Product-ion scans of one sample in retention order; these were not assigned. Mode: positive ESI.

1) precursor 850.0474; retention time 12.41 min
808.004 , 100
243.938 , 23
227.925 , 20
798.705 , 19
693.991 , 18
161.000 , 15
249.182 , 15
473.906 , 15
676.016 , 15
173.995 , 14

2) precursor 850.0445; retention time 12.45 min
808.002 , 100
245.934 , 31
850.042 , 14
292.928 , 13
359.146 , 13
303.229 , 12
317.926 , 12
347.991 , 12
164.961 , 11
452.977 , 11

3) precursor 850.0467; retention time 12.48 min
808.004 , 100
850.048 , 28
809.006 , 20
457.012 , 12
831.608 , 11
295.893 , 10
319.927 , 10
454.952 , 9
111.994 , 9
313.137 , 9

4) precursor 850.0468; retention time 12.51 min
807.999 , 100
850.049 , 28
809.003 , 24
655.970 , 14
245.936 , 13
675.991 , 13
846.073 , 11
630.704 , 11
809.060 , 9
226.944 , 9

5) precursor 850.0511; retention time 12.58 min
808.015 , 100
632.855 , 14
237.958 , 12
234.947 , 11
726.601 , 11
135.975 , 11
152.963 , 11
289.964 , 11
344.775 , 11
681.366 , 11

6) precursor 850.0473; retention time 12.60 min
807.999 , 100
655.965 , 16
675.991 , 16
125.992 , 15
850.037 , 12
175.988 , 11
371.144 , 11
563.993 , 11
789.348 , 10
317.929 , 10

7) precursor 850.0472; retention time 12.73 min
808.000 , 100
850.044 , 17
808.990 , 16
543.957 , 12
320.921 , 12
245.942 , 11
181.121 , 10
655.980 , 10
210.909 , 9
604.164 , 9

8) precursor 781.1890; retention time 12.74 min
781.189 , 100
355.072 , 10
693.989 , 8
371.101 , 7
446.117 , 6
373.088 , 5
356.067 , 5
300.066 , 4
301.053 , 4
372.110 , 4

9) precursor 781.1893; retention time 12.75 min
781.189 , 100
371.105 , 8
693.987 , 6
299.064 , 6
372.114 , 5
223.080 , 5
224.065 , 4
301.053 , 4
356.068 , 4
446.122 , 4

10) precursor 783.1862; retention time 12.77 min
781.183 , 100
783.177 , 26
197.086 , 18
649.994 , 14
375.106 , 13
181.035 , 12
781.279 , 12
215.053 , 11
287.194 , 11
91.055 , 10

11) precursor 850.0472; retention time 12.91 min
808.002 , 100
675.979 , 21
809.006 , 20
273.128 , 18
850.050 , 17
299.061 , 15
599.537 , 15
248.914 , 15
564.004 , 14
312.995 , 13

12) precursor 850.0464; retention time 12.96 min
808.008 , 100
809.039 , 16
810.006 , 14
233.978 , 11
359.941 , 11
808.926 , 11
375.760 , 10
246.993 , 10
346.078 , 10
245.936 , 9

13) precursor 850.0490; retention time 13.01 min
808.001 , 100
808.982 , 21
245.936 , 19
285.004 , 14
147.994 , 13
371.900 , 12
244.923 , 12
232.925 , 11
295.937 , 11
850.046 , 11

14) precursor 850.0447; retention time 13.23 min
808.002 , 100
809.020 , 33
248.922 , 13
416.195 , 8
850.050 , 8
328.176 , 8
371.101 , 8
421.208 , 7
847.025 , 7
312.998 , 7

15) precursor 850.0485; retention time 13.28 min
808.003 , 100
809.005 , 36
850.048 , 28
243.942 , 18
228.923 , 12
583.258 , 11
655.998 , 11
693.987 , 11
447.976 , 10
387.942 , 8

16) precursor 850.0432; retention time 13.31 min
807.999 , 100
563.988 , 19
808.993 , 17
561.962 , 17
344.909 , 14
268.036 , 13
268.824 , 13
477.827 , 13
675.981 , 13
316.153 , 12

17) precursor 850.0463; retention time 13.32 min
807.997 , 100
850.052 , 25
299.909 , 16
204.058 , 15
331.987 , 15
149.018 , 14
193.961 , 14
430.990 , 13
414.851 , 12
472.972 , 11

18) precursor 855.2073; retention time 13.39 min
855.204 , 100
371.103 , 21
372.104 , 17
445.124 , 16
225.045 , 14
299.065 , 13
446.122 , 11
355.067 , 8
356.068 , 8
285.005 , 8

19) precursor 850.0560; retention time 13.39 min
355.070 , 100
371.100 , 73
359.027 , 63
807.996 , 62
445.112 , 44
299.063 , 42
225.041 , 39
285.014 , 36
223.060 , 28
300.064 , 24

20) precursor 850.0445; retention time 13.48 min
808.003 , 100
543.951 , 18
246.921 , 17
675.986 , 16
365.147 , 14
563.961 , 12
234.968 , 11
759.564 , 11
207.035 , 11
809.013 , 11

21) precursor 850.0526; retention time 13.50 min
808.003 , 100
809.021 , 20
850.056 , 13
537.058 , 8
807.818 , 8
133.973 , 7
452.945 , 7
155.979 , 7
676.985 , 7
788.978 , 7

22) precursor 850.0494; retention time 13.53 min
807.999 , 100
850.041 , 27
809.000 , 25
807.937 , 20
208.991 , 9
337.953 , 9
208.924 , 8
279.969 , 8
809.675 , 8
231.048 , 7

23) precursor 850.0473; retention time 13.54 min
807.997 , 100
809.012 , 21
221.964 , 13
158.992 , 10
245.889 , 10
422.202 , 10
675.987 , 10
391.921 , 9
740.654 , 9
515.940 , 9

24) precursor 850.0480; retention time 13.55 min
808.002 , 100
245.934 , 17
808.994 , 16
675.985 , 15
243.941 , 12
317.939 , 11
238.954 , 11
371.099 , 11
247.936 , 9
232.887 , 9

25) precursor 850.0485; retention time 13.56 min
808.001 , 100
808.992 , 25
850.038 , 23
299.924 , 12
373.098 , 11
242.959 , 10
90.973 , 9
247.931 , 9
340.110 , 9
675.980 , 9

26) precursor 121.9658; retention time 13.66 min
121.966 , 100
122.057 , 3

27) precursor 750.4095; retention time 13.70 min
709.383 , 100
710.385 , 60
711.376 , 50
712.385 , 19
693.351 , 16
333.068 , 8
694.347 , 6
331.156 , 6
473.147 , 5
387.210 , 5

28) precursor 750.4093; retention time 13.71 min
709.382 , 100
711.383 , 47
710.386 , 44
693.349 , 13
712.384 , 12
331.148 , 6
471.147 , 4
694.353 , 4
631.427 , 3

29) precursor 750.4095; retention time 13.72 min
709.381 , 100
710.386 , 54
711.381 , 43
712.384 , 15
693.352 , 10
694.357 , 6
713.384 , 5
331.147 , 4
696.352 , 3

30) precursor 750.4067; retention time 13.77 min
709.380 , 100
711.380 , 47
710.384 , 44
712.385 , 17
693.350 , 10
695.346 , 5
694.351 , 4
219.094 , 4

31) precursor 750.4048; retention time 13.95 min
709.381 , 100
710.385 , 41
711.380 , 33
693.349 , 21
712.396 , 13
333.064 , 7
487.184 , 7
555.211 , 7
695.340 , 6
441.231 , 6

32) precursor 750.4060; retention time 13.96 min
709.387 , 100
711.371 , 51
710.376 , 40
709.328 , 28
712.378 , 24
693.352 , 19
387.210 , 12
653.320 , 11
219.092 , 10
317.040 , 9

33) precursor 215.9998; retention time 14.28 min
173.991 , 100
87.977 , 62
133.931 , 18
80.948 , 13
152.956 , 11
192.000 , 11
183.022 , 10
174.960 , 9
90.975 , 8
135.926 , 8

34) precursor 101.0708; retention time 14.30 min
101.072 , 100
89.002 , 13

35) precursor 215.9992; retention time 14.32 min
173.987 , 100
87.977 , 72
144.083 , 13
192.091 , 13
94.066 , 11
158.012 , 11
171.023 , 10
174.992 , 10
90.977 , 10
135.968 , 9

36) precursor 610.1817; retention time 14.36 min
355.069 , 100
610.182 , 71
299.057 , 34
239.092 , 28
285.012 , 21
357.067 , 15
300.056 , 15
281.050 , 13
221.080 , 12
269.978 , 12

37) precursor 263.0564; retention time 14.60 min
181.003 , 100
204.019 , 60
190.995 , 29
121.964 , 26
144.982 , 25
139.974 , 20
162.993 , 19
146.981 , 18
263.060 , 14
145.983 , 11

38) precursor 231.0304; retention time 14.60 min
148.977 , 100
171.993 , 96
158.972 , 29
173.993 , 24
172.997 , 14
191.025 , 11
150.990 , 9
133.963 , 9
148.085 , 9
149.980 , 8

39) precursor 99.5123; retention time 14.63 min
97.009 , 100
88.004 , 43
98.006 , 31
89.000 , 23
78.998 , 16
74.936 , 5
89.950 , 5
84.995 , 3

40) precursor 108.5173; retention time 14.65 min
98.013 , 100
106.012 , 8
87.004 , 7
96.011 , 6
98.952 , 6
80.929 , 6
88.007 , 5
98.935 , 5

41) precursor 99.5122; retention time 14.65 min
97.010 , 100
88.004 , 73
98.008 , 39
78.999 , 16
89.002 , 15
79.997 , 6
94.943 , 5
74.936 , 5
96.014 , 3

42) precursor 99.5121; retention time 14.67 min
97.010 , 100
88.004 , 46
98.007 , 16
96.009 , 8
89.002 , 6
74.939 , 5
79.997 , 5
87.004 , 4
84.996 , 4
87.076 , 3

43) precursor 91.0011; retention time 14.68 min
88.005 , 100
89.002 , 23
78.999 , 21
88.022 , 17
91.001 , 8
87.005 , 7
88.042 , 5
79.018 , 4
77.998 , 3

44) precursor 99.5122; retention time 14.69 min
97.010 , 100
87.003 , 51
96.010 , 50
98.005 , 36
88.005 , 31
89.002 , 30
78.998 , 11
88.025 , 9
97.031 , 8
75.946 , 3

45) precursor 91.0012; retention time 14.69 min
88.004 , 100
87.003 , 26
89.002 , 18
88.024 , 14
78.998 , 13
91.001 , 12
79.998 , 11
79.018 , 5
87.905 , 5

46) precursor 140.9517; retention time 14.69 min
140.952 , 100
116.986 , 23
98.976 , 13
134.997 , 11
131.973 , 10
113.964 , 10
98.898 , 7
118.968 , 6
114.963 , 6
127.023 , 5

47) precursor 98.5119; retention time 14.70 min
87.004 , 100
96.009 , 66
97.010 , 21
86.004 , 10
88.007 , 9
88.023 , 8
77.999 , 5
95.006 , 4
89.001 , 4
79.000 , 3

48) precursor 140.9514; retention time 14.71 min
140.952 , 100
116.987 , 18
98.975 , 15
131.951 , 10
134.998 , 9
130.969 , 7
108.960 , 7
113.960 , 7
90.945 , 5
129.960 , 5

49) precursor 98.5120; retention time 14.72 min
87.004 , 100
96.009 , 54
97.011 , 12
77.999 , 9
88.004 , 5
95.011 , 4
88.022 , 4

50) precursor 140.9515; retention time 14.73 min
140.951 , 100
98.976 , 10
90.951 , 10
131.978 , 9
126.970 , 7
116.985 , 6
129.957 , 4
119.950 , 4
84.957 , 4
128.968 , 4

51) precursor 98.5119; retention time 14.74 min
87.004 , 100
96.009 , 88
88.003 , 8
95.014 , 8
97.012 , 5
88.024 , 4
87.025 , 4
77.997 , 3

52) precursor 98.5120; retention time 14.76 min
87.004 , 100
96.009 , 78
77.997 , 10
82.996 , 7
97.009 , 6
95.010 , 5
74.936 , 3

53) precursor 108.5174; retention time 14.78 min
87.004 , 100
96.009 , 29
77.998 , 18
97.027 , 9
95.011 , 5
86.006 , 4
90.946 , 4
106.039 , 4

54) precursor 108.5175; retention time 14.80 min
87.003 , 100
96.009 , 52
77.998 , 25
106.033 , 18
97.028 , 17
96.071 , 5
100.946 , 4
86.003 , 4
89.939 , 4
80.939 , 4

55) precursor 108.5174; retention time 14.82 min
87.005 , 100
96.009 , 38
86.006 , 18
77.999 , 13
97.031 , 8
98.944 , 6
106.048 , 6
87.030 , 5
90.943 , 4
95.010 , 4

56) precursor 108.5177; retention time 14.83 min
87.004 , 100
96.008 , 49
77.998 , 14
86.007 , 13
106.035 , 10
97.027 , 9
105.012 , 8
99.947 , 3
88.018 , 3

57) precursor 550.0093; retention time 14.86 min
526.993 , 100
527.494 , 46
115.960 , 28
133.971 , 20
74.934 , 15
527.986 , 12
131.972 , 9
248.919 , 8
525.998 , 8
299.924 , 8

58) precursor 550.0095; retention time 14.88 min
526.990 , 100
115.961 , 44
133.969 , 38
527.495 , 33
247.928 , 26
74.933 , 23
113.967 , 14
496.468 , 14
526.497 , 14
519.013 , 12

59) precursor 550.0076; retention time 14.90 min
526.991 , 100
115.960 , 27
527.493 , 24
133.971 , 22
247.937 , 10
525.992 , 9
526.493 , 8
496.473 , 7
527.996 , 6
470.990 , 6

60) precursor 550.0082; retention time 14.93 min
526.993 , 100
133.971 , 30
115.959 , 17
527.487 , 13
527.995 , 12
538.497 , 11
151.981 , 10
247.929 , 10
90.948 , 9
131.977 , 9

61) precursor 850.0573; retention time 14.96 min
807.995 , 100
850.058 , 63
809.017 , 23
675.971 , 19
543.964 , 17
676.961 , 13
451.953 , 13
268.921 , 10
234.971 , 10
373.039 , 10

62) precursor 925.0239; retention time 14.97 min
922.010 , 100
923.011 , 24
789.990 , 19
677.976 , 19
565.965 , 9
247.933 , 9
321.930 , 8
453.948 , 6
433.943 , 5
678.978 , 5

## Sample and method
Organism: Citrus medica
Acquired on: maXis 4G
Study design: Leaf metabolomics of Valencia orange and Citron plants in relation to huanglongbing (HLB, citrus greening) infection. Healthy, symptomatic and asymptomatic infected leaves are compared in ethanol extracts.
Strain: Citron
Material: leaf
Extract: ethanol
Study: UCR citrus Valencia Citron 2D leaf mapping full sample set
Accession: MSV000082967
